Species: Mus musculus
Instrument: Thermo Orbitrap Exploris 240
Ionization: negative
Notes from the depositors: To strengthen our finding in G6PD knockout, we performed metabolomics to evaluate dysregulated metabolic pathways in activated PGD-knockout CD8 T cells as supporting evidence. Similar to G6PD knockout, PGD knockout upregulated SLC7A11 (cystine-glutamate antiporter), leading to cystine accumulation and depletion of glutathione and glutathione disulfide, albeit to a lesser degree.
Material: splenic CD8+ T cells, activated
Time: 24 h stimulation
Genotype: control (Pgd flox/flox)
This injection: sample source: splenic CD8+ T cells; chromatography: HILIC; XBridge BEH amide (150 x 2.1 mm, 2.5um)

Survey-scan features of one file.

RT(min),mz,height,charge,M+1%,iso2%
2.50,216.106,1.1e5,-,-,-
2.50,292.137,1.0e5,-,-,-
2.50,201.821,9.2e4,-,-,-
2.50,236.142,7.9e4,-,-,-
2.50,269.175,7.6e4,-,-,-
2.50,439.305,7.2e4,-,-,-
2.50,344.279,6.8e4,-,-,-
2.50,266.129,6.6e4,-,-,-
2.50,199.824,6.5e4,-,-,-
2.50,401.326,6.5e4,-,-,-
2.50,313.165,5.4e4,-,-,-
2.50,243.800,5.2e4,-,-,-
2.51,242.056,3.5e5,-,-,-
2.51,115.040,3.0e5,-,-,-
2.51,528.070,2.9e5,-,-,-
2.51,325.151,2.5e5,-,-,-
2.51,413.289,1.2e5,-,-,-
2.51,177.092,8.5e4,-,-,-
2.51,163.896,7.2e4,-,-,-
2.51,387.274,6.9e4,-,-,-
2.51,530.066,6.5e4,-,-,-
2.51,314.161,6.5e4,-,-,-
2.51,388.127,5.7e4,-,-,-
2.51,324.432,4.9e4,-,-,-
2.53,289.087,3.3e5,1,20,-
2.53,281.176,2.6e5,1,16,-
2.53,191.108,1.9e5,-,-,-
2.53,161.100,1.2e5,-,-,-
2.53,143.912,1.1e5,-,-,-
2.53,165.894,8.1e4,-,-,-
2.53,222.103,7.5e4,-,-,-
2.53,311.698,5.3e4,-,-,-
2.53,241.802,4.6e4,-,-,-
2.53,361.258,4.4e4,-,-,-
2.55,413.196,2.9e5,1,24,-
2.55,141.914,1.1e5,-,-,-
2.55,641.211,1.0e5,-,-,-
2.55,378.052,7.1e4,-,-,-
2.55,514.018,6.7e4,-,-,-
2.55,460.185,6.0e4,-,-,-
2.55,125.900,5.2e4,-,-,-
2.55,433.011,5.1e4,-,-,-
2.55,313.239,5.0e4,-,-,-
2.55,227.165,4.4e4,-,-,-
2.55,283.273,3.4e4,-,-,-
2.56,279.124,5.0e5,1,13,38
2.56,171.848,3.8e5,-,-,-
2.56,353.180,3.0e5,-,-,-
2.56,147.947,2.9e5,-,-,-
2.56,235.841,2.3e5,-,-,-
2.56,237.839,2.1e5,-,-,-
2.56,207.865,1.5e5,-,-,-
2.56,128.072,1.4e5,-,-,-
2.56,260.780,1.3e5,-,-,-
2.56,256.784,1.3e5,-,-,-
2.56,278.176,1.2e5,-,-,-
2.56,149.945,1.1e5,-,-,-
2.56,226.145,9.5e4,-,-,-
2.56,356.155,9.2e4,-,-,-
2.56,294.161,8.5e4,-,-,-
2.56,407.632,8.0e4,-,-,-
2.56,285.171,7.1e4,-,-,-
2.56,185.082,6.5e4,-,-,-
2.56,298.275,6.4e4,-,-,-
2.56,215.838,5.9e4,-,-,-
2.56,207.066,5.6e4,-,-,-
2.56,212.835,5.5e4,-,-,-
2.56,257.212,5.3e4,-,-,-
2.56,365.116,5.2e4,-,-,-
2.56,214.833,4.9e4,-,-,-
2.56,105.955,4.1e4,-,-,-
2.56,402.627,3.9e4,-,-,-
2.56,313.696,3.8e4,-,-,-
2.56,349.712,3.8e4,-,-,-
2.56,165.092,3.6e4,-,-,-
2.56,400.629,3.1e4,-,-,-
2.56,292.802,3.1e4,-,-,-
2.56,290.755,2.9e4,-,-,-
2.58,158.061,3.8e5,-,-,-
2.58,221.118,3.1e5,1,11,-
2.58,145.051,2.1e5,-,-,-
2.58,202.091,1.4e5,-,-,-
2.58,223.097,1.4e5,-,-,-
2.58,219.103,1.2e5,-,-,-
2.58,238.878,7.0e4,-,-,-
2.58,236.879,6.9e4,-,-,-
2.58,163.076,5.6e4,-,-,-
2.58,239.838,3.9e4,-,-,-
2.58,219.864,3.6e4,-,-,-
2.58,221.862,3.5e4,-,-,-
2.58,259.731,3.2e4,-,-,-
2.58,97.029,3.1e4,-,-,-
2.60,418.138,4.4e5,1,13,7
2.60,454.051,2.5e5,1,23,16
2.60,258.782,2.4e5,-,-,-
2.60,155.071,1.8e5,-,-,-
2.60,445.186,1.4e5,-,-,-
2.60,103.957,1.1e5,-,-,-
2.60,132.929,9.6e4,-,-,-
2.60,195.102,9.6e4,-,-,-
